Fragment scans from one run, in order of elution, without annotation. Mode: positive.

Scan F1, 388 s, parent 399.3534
strong (>30%): 296.2933
medium (5-30%): 97.9931 110.1065 112.9871 113.9592 115.9582 119.0855 133.9698 134.9819 139.9886 143.9967 152.9757 172.1328 173.1345 186.9603 188.9772 212.1406 212.9724 219.1349 237.0036 245.0743 247.9281 256.9507 257.1292 279.9674 282.9323 286.8750 297.2986 298.3019 300.9875 315.2659 329.1980 339.3955 353.9711 379.3178 380.3174

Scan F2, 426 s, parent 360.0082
strong (>30%): 358.3661
medium (5-30%): 96.8981 105.0692 107.0861 109.0950 116.0784 123.0842 135.0141 135.1250 159.1192 160.0811 164.9570 165.0923 179.1551 182.9347 182.9696 196.0852 209.9859 211.0272 227.8841 231.2032 233.1024 234.1050 239.1323 245.1271 249.0425 257.1386 273.8935 286.9826 303.1572 305.6997 315.2411 321.8975 340.3558 354.8992 358.1724

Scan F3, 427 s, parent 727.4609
strong (>30%): 727.4579
medium (5-30%): 126.0596 132.9914 141.9785 184.0334 230.1586 237.1077 240.9341 245.9122 272.2051 310.0180 316.9023 318.9333 324.9257 332.0886 333.1001 355.0828 365.0944 375.2375 383.2550 389.1111 419.2363 430.8141 435.7133 435.9624 453.1383 518.4578 526.8018 551.3182 555.0869 561.9980 615.4284 675.3392 687.4405 701.9438 725.2133

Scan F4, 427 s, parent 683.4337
strong (>30%): 683.4326
medium (5-30%): 345.2363 385.1758 524.9555
weak (<5%): 80.9476 164.9223 171.0612 178.0500 208.1406 220.9957 222.8822 270.0186 283.2634 294.0508 294.2110 297.1200 304.9425 311.0830 311.1321 319.1606 331.8966 333.2416 334.0150 335.1678 348.2013 348.9399 353.2945 383.2200 386.1951 400.8210 406.8493 419.2159 479.1544 484.8369 524.8098 643.9863

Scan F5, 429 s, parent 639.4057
strong (>30%): 639.4058
medium (5-30%): 164.9211 230.9555 256.2246 278.9107 315.1860 324.0841 337.1894 339.1502 339.2181 340.2193 355.2102 357.1972 357.2304 375.2465 400.2442 402.2193 424.8928 453.1553 460.8857 462.9408 484.9683 493.2381 502.2993 504.9493 507.1182 554.5203 637.3328
weak (<5%): 233.0782 242.8108 313.2150 328.1948 331.1763 417.8292 533.3561 538.2245

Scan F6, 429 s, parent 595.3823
strong (>30%): 595.3799
medium (5-30%): 301.1434 329.2112 345.2304
weak (<5%): 115.0739 126.1311 149.0232 152.0379 157.0895 177.1175 183.1015 201.0717 213.0914 264.9143 284.8952 293.2196 294.2108 297.2331 307.2172 319.2317 323.2491 352.1296 363.0121 367.4419 373.4567 384.1702 390.1510 395.7547 397.1837 428.8358 433.2148 441.0244 447.1239 457.1590 468.1566 497.3260

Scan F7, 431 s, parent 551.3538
strong (>30%): 551.3526
medium (5-30%): 90.9778 127.0414 136.0650 149.0621 164.9213 171.0644 193.1236 198.9491 199.0921 237.1445 238.0730 249.0019 250.1985 251.1648 254.1224 256.0783 283.0996 290.9230 293.1992 310.2036 321.2096 323.1722 323.2548 324.1736 331.1872 339.2255 345.2356 349.0328 369.2313 371.0135 379.2764 425.2126 497.2108 517.3088 535.3367

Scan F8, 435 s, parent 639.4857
strong (>30%): 339.2184 343.2241 355.2158 356.2195 357.2301 375.2368
medium (5-30%): 164.9187 181.0842 225.0481 269.1275 282.2439 306.3223 311.1975 312.1935 321.2104 322.2141 336.2204 337.2034 337.3185 338.2611 339.0401 339.1465 340.2199 341.2285 357.1536 359.2380 361.2302 362.3079 373.2244 389.2052 405.1429 450.2146 636.4663 636.8525 637.0733 639.4811

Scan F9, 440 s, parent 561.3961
strong (>30%): 561.3962
medium (5-30%): 152.9536 158.0953 202.1246 203.1660 236.0406 241.0947 244.0174 253.0872 259.0070 262.9669 275.0992 277.0943 289.0645 291.1096 302.1407 303.1678 315.1778 321.2337 343.2183 356.2264 359.7885 365.2275 366.9543 369.1855 384.1820 393.9811 410.8813 419.2242 432.8637 458.1542 462.7442 471.0949 505.2890 521.1774 526.2819

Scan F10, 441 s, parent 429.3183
strong (>30%): 429.3182
medium (5-30%): 311.2922 312.2990 324.3257
weak (<5%): 110.0711 130.0595 133.0969 146.0675 151.0199 153.0594 163.1493 167.0806 185.0056 240.0464 255.0963 274.2788 274.9541 292.9713 304.2419 305.9189 312.2026 314.7791 315.3402 317.7949 321.2094 327.2556 330.0306 335.1741 341.1265 342.2068 355.2232 363.1523 383.8198 386.2734 407.1784 416.4529

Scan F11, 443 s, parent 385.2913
strong (>30%): 385.2904
medium (5-30%): 82.9416 136.0604 141.8838 152.1581 156.9750 163.1468 171.1237 177.1123 184.0254 187.0392 218.1268 237.1140 261.0780 300.1468 301.1809 311.1884 323.1938 323.9090 324.3257 325.3224 339.2194 345.2439 359.2458 374.2256
weak (<5%): 97.9716 184.9868 227.0568 267.0803 324.3850 329.2006 340.3596 341.2037 342.3136 355.2093 383.2592

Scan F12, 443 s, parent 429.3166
strong (>30%): 429.3175
medium (5-30%): 107.0865 126.0486 132.0874 135.0836 136.0604 137.0617 138.9899 147.1195 179.9811 192.9993 217.0535 271.1208 281.1797 284.9961 287.1816 291.1096 292.1790 311.2976 320.2023 324.0235 324.3224 325.3253 326.3372 335.1170 337.1836 340.2166 342.2032 359.1817 361.0038 368.1588 371.1962 377.2043 415.2368 416.6843 427.2197

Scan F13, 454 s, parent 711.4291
strong (>30%): 711.4300
medium (5-30%): 133.9699 164.9316 165.1009 167.0292 183.1151 191.1094 224.1634 227.1137 258.0578 273.1080 292.0194 306.2842 306.8342 344.1956 371.2332 385.1842 389.2564 395.1619 439.2480 449.1695 465.6869 491.0598 499.1146 507.2573 527.2448 564.9524 575.7485 581.9519 617.8279 620.1129 622.0352 623.0471 707.5225 708.4376 709.4908

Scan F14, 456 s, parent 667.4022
strong (>30%): 667.4022
medium (5-30%): 96.0760 122.0675 157.1245 158.9664 161.0637 166.9136 183.0639 183.0989 189.0811 193.0297 198.9632 199.0557 216.0588 218.9437 256.9380 315.2025 328.8759 358.1915 366.1095 367.3125 377.0691 381.0828 385.1388 413.2663 425.2127 445.0751 475.7968 483.2845 515.1319 528.3271 582.2995 622.0153 641.1898 662.5524 663.4481

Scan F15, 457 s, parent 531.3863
strong (>30%): 531.3859
medium (5-30%): 121.0706 124.0434 155.8611 188.9417 201.0493 201.1620 228.9058 237.1109 239.9478 255.0582 261.0716 266.1713 268.0265 271.0618 277.0911 279.2030 297.9877 308.9235 330.2293 331.0462 359.2382 363.1031 365.1782 371.2588 375.1606 387.2626 399.9898 402.9773 411.7925 442.3448 471.2589 507.9559 519.1191 524.8282 529.5570

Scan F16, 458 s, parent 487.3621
strong (>30%): 487.3596
medium (5-30%): 82.9433 86.0996 160.0510 164.9214 194.9346 197.9214 215.0314 217.2204 221.0431 245.2331 249.7177 250.9664 254.9344 259.1638 260.8692 260.9816 269.1146 296.2025 305.1475 308.2007 317.0511 324.2274 342.8728 371.1821 371.2587 403.8077 427.0758 430.4718 437.1879 443.0517 444.2492 445.2596 469.7927 484.2846 485.3509

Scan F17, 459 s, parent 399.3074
strong (>30%): 399.3054
medium (5-30%): 107.0861 115.9828 116.9711 130.0663 131.9846 137.1338 139.1361 149.0596 153.0224 162.9690 163.0147 164.0850 168.1177 172.1330 175.0414 181.0146 191.1478 216.0675 229.9234 244.9996 273.1473 297.1063 304.9738 306.2771 315.2377 319.1216 333.1473 336.9462 337.2017 339.2125 341.2145 343.2226 357.1451 371.9599 386.9925

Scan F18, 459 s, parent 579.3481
strong (>30%): 579.3492
medium (5-30%): 127.1019 129.0525 131.0316 143.0060 173.0796 177.0910 203.0357 213.0739 266.1193 292.2435 292.8623 298.0254 301.1407 308.0261 309.0317 309.2100 320.2163 332.1357 335.1241 355.2215 367.0076 369.2351 385.1606 399.2505 414.9328 428.7699 433.1858 433.3182 446.8717 452.1317 465.5237 528.8022 545.0766 550.9263 577.4227

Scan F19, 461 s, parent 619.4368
strong (>30%): 477.9884 540.0056 558.0172
medium (5-30%): 269.9388 287.9465 329.9581 331.9533 351.9592 393.9727 413.9765 415.9722 455.9858 457.9788 475.9927 478.9949 541.0073
weak (<5%): 125.9901 168.0025 186.9630 254.9259 267.9388 289.9437 290.0026 290.9286 292.9267 311.9498 333.9511 353.9542 354.9389 373.9637 395.9714 495.9977 540.0746 559.0219 602.0308 619.4332

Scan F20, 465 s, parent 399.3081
strong (>30%): 399.3067
medium (5-30%): 96.0915 107.0140 111.0158 115.9585 120.9847 133.9675 137.0918 147.1170 148.9916 149.0936 154.0619 170.0408 172.1260 177.0116 184.1143 193.0019 205.0119 207.0779 208.0861 219.9330 222.9831 242.9625 247.9301 256.2595 269.0818 272.1263 283.1028 307.9143 308.1306 311.1223 314.1690 350.6575 359.1400 379.2607 395.2011

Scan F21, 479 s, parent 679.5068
strong (>30%): 351.2496 677.4773
medium (5-30%): 80.9476 82.9415 90.9721 151.0199 156.0423 191.0324 213.0855 255.0647 261.1485 282.8420 283.9431 288.1492 289.0407 298.0837 322.9042 333.1654 338.1149 341.1668 349.2377 349.2717 352.2515 353.2730 354.2779 355.0454 367.2780 369.1854 372.2283 374.2370 388.8916 397.1916 405.2270 422.8750 517.1686 563.5213

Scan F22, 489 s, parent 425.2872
strong (>30%): 425.2867
medium (5-30%): 101.0712 107.0840 123.1174 137.1291 140.9995 149.0403 149.1373 163.0756 172.9933 173.1293 186.9141 187.0963 189.0088 195.0845 201.9777 212.9782 252.0762 254.1129 256.2565 259.2438 271.2058 313.2045 323.2580 324.3204 334.2186 341.2476 357.2364 361.2832 369.1779 371.2433 387.3603 388.1745 405.1070 423.2343 423.3085

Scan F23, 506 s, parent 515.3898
strong (>30%): 515.3884
medium (5-30%): 95.0867 129.0525 131.0658 140.0686 164.9239 179.0328 209.1457 216.0295 227.0237 233.1541 256.2678 257.2452 260.1215 266.9924 283.2598 284.2596 291.2248 317.1820 328.2848 343.2298 354.0759 355.2748 369.2885 396.0843 419.2770 420.9069 430.8636 446.1660 455.2270 457.2057 467.3655 472.1136 475.4541 482.2098 513.5090

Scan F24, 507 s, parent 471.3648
strong (>30%): 471.3637
medium (5-30%): 135.0742 140.0663 142.9530 166.9649 167.0856 189.0400 195.1427 200.9421 205.8725 219.8889 227.2065 228.9989 235.9581 240.1079 249.1870 262.1293 288.1829 321.2202 327.2195 329.1787 333.2561 345.9458 357.0785 357.1987 361.3323 371.1552 371.3352 381.2767 389.2052 413.2903 419.8308 426.2215 429.2664 468.4700 468.9096

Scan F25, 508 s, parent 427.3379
strong (>30%): 427.3388
medium (5-30%): 90.9720 116.9819 137.1314 146.0652 146.1108 161.0913 176.0845 197.1278 253.1883 264.1415 270.1591 271.1786 281.2662 282.9290 304.8558 324.3245 341.2145 343.2261 351.1231 371.2279 385.1488 389.1817 399.9340 409.7536 425.2856 425.3108
weak (<5%): 139.9839 140.9924 213.0884 214.0879 223.1494 325.3307 347.2375 389.2993 396.4391

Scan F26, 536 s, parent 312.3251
strong (>30%): 312.3247
medium (5-30%): 107.0593 107.0860 111.0807 116.1097 122.0740 122.8704 123.0423 124.1119 127.0436 131.1295 134.0710 136.0441 138.0992 144.1391 147.1218 148.0952 150.0369 152.1482 172.0871 177.0116 187.1016 196.0853 197.1362 203.1461 203.8806 213.1319 228.2324 256.2627 271.1729 275.0826 287.0770 293.1957 295.2485 310.2630 310.3094

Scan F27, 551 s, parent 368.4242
strong (>30%): 184.8885 368.4244
medium (5-30%): 81.0513 101.0612 111.0870 129.0536 140.9947 149.0692 173.0638 174.1351 185.1353 185.2164 198.9574 199.1593 221.1611 228.0311 229.0800 241.0852 253.1407 255.1341 267.1027 307.1629 308.3051 321.1844 324.3235 324.3810 325.1011 325.1477 325.2014 327.2285 335.2841 343.1891 351.2682 353.2046 359.2793 363.8987

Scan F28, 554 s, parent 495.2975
strong (>30%): 495.2989
medium (5-30%): 120.0092 132.9890 133.0325 149.1348 161.1366 178.9874 190.9031 210.1126 222.9118 259.0419 263.1246 291.0177 297.2191 303.2332 304.8957 329.0450 331.0747 331.1362 333.1833 351.1117 358.8686 363.1671 363.1936 364.1717 374.2597 381.2143 384.7663 439.8559 441.7908 447.2202 450.3873 453.7984 480.8309 487.4138 493.3127

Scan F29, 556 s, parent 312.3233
strong (>30%): 312.3258
medium (5-30%): 94.0331 95.0847 101.0612 106.0619 116.1109 135.0441 139.1149 141.0702 144.1398 148.0865 152.0697 163.1466 175.1439 177.0115 177.1253 188.0926 197.0998 198.1898 200.8490 207.1665 210.1242 212.0999 218.1001 218.2410 227.1883 237.1045 254.1412 255.0675 256.2696 268.2964 269.1796 271.1597 275.2737 300.0741 310.3135

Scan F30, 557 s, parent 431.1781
strong (>30%): 431.1788
medium (5-30%): 136.1089 145.0721 152.0525 165.1255 191.9015 194.9899 196.9786 198.0079 210.9896 213.0854 214.9817 216.0644 230.9825 232.0442 237.0923 315.1775 327.2143 341.1666 346.0455 350.3857 371.1205 373.1799 384.3219 385.1717 387.1605 393.2787 394.2689 415.1456 415.1756 416.2902 421.3921 428.3499 429.2473 429.3278 429.4205

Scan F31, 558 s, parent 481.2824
strong (>30%): 481.2824
medium (5-30%): 147.0494 148.9576 151.0124 174.9966 177.0909 184.0279 184.8973 189.1246 200.1030 213.1318 213.9248 216.0352 255.0484 260.0348 278.1009 281.1193 283.2632 284.8142 291.3094 293.2126 311.2616 313.2182 314.1900 327.1653 333.1470 335.2003 343.0196 345.2323 358.1534 367.0987 384.8404 387.3012 433.3013 436.1779 449.0635

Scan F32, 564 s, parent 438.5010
strong (>30%): 438.4993
medium (5-30%): 95.0866 107.0489 118.0722 123.1171 125.9390 152.1529 165.0127 167.1317 168.0685 177.0484 180.8753 181.0545 184.8874 187.0851 201.1616 208.0572 222.2739 238.0757 249.0548 255.0539 268.0585 291.0853 299.7158 301.2010 305.1678 315.1278 319.3378 349.1362 365.3104 371.1700 374.2056 375.2331 386.2883 391.2035 402.2784

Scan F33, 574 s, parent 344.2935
strong (>30%): 344.2941
medium (5-30%): 95.0537 97.0644 98.9835 116.0697 129.0682 159.0765 163.1110 171.1105 199.0779 200.0159 211.1888 214.0877 216.1345 232.1078 242.1544 245.1838 258.1852 259.1987 260.1983 273.1306 273.1698 273.2227 275.1285 283.1060 283.1595 297.3254 301.1472 314.2443 328.2624 328.3098 329.2651 330.2758 331.0603 334.3419 342.3740

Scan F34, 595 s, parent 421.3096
strong (>30%): 309.1844 321.1407 421.3108
medium (5-30%): 89.0594 92.1189 109.0970 125.0260 146.9843 149.1347 161.1038 161.1290 173.0637 203.0505 222.0536 224.1511 233.0901 235.9915 239.0614 241.1592 243.1483 247.8830 253.0300 253.1217 259.2435 277.9484 278.1937 284.8144 341.0196 341.2031 359.1736 365.2504 365.2840 366.2523 419.2081 419.2492 419.2822

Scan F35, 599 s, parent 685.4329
strong (>30%): 685.4315
medium (5-30%): 166.1258 175.1385 198.8619 221.0014 221.1284 227.2002 236.1380 238.8985 247.0917 251.0133 261.1321 268.8272 287.0127 300.8216 324.2161 336.1471 346.1377 350.2032 354.9962 357.8900 385.9681 389.2440 397.1198 402.2546 402.9247 409.1417 409.2864 419.2480 430.2979 496.8511 524.2946 552.3278 560.3726 609.4061 683.4337

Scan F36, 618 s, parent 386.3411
strong (>30%): 386.3419
medium (5-30%): 78.8825 97.0998 100.0744 107.0614 123.1129 128.1057 135.1158 141.0892 142.0732 147.0808 184.1687 194.1277 196.8516 201.0520 205.1230 213.1019 215.0692 221.1997 233.1239 253.0618 273.2097 275.2442 303.2993 304.3006 316.9695 321.3187 327.1008 329.0849 339.3521 343.1850 343.2224 369.1777 370.3077 371.3160 384.2795

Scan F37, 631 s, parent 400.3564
strong (>30%): 400.3578
medium (5-30%): 55.0559 116.0677 116.9711 133.0877 145.1009 153.0741 174.9993 184.8910 199.1397 205.1258 213.1029 216.0850 231.1095 232.0988 233.0770 233.1328 244.1664 257.1195 265.0178 275.1221 284.2588 285.2543 287.1579 309.1819 334.1167 343.2243 354.9854 355.1946 355.9036 357.2175 380.3277 388.1901 397.9565 398.2183
weak (<5%): 272.2674

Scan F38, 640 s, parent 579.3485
strong (>30%): 579.3492
medium (5-30%): 79.0998 140.0474 166.1001 178.9982 213.0101 221.0134 223.1078 245.0899 248.0898 253.9164 255.0840 273.1243 279.0700 290.8280 291.1637 296.7158 327.2280 328.2267 332.2661 343.2298 345.1956 353.2048 365.1476 370.0415 373.2301 383.1772 399.1273 411.2721 417.2645 427.2646 445.1588 454.3028 462.9707 576.4352 577.6816

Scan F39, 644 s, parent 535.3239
strong (>30%): 535.3190
medium (5-30%): 90.9759 127.1468 158.9589 162.9989 175.0152 184.9760 198.9941 199.0670 206.9846 212.0973 225.0155 235.0156 273.1015 284.8484 287.0739 297.1853 299.1248 301.1455 301.2126 304.7796 307.1128 336.8007 350.9334 351.2128 354.8172 367.2104 381.8026 382.7846 401.1477 401.2450 426.7802 449.2074 493.3124 533.3190 533.4712

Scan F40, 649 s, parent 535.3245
strong (>30%): 535.3219
medium (5-30%): 90.9759 132.9823 139.0740 183.0612 200.0273 202.0455 209.1170 231.0643 233.0774 254.2492 267.0542 273.0883 286.9492 295.1086 297.0858 316.1844 326.2099 331.0028 336.8025 354.9723 355.0605 356.2564 362.7016 363.7966 369.1397 379.8071 383.8003 397.0966 400.9883 401.1436 409.1946 426.7923 493.1014 532.3625 532.4401

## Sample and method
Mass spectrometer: maXis
Study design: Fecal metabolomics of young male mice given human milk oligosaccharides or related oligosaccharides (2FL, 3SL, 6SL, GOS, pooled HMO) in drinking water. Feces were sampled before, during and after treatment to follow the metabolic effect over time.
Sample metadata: method: C18 reverse phase, positive ESI LC-MS/MS; run type: blank
Tags: Metabolomics
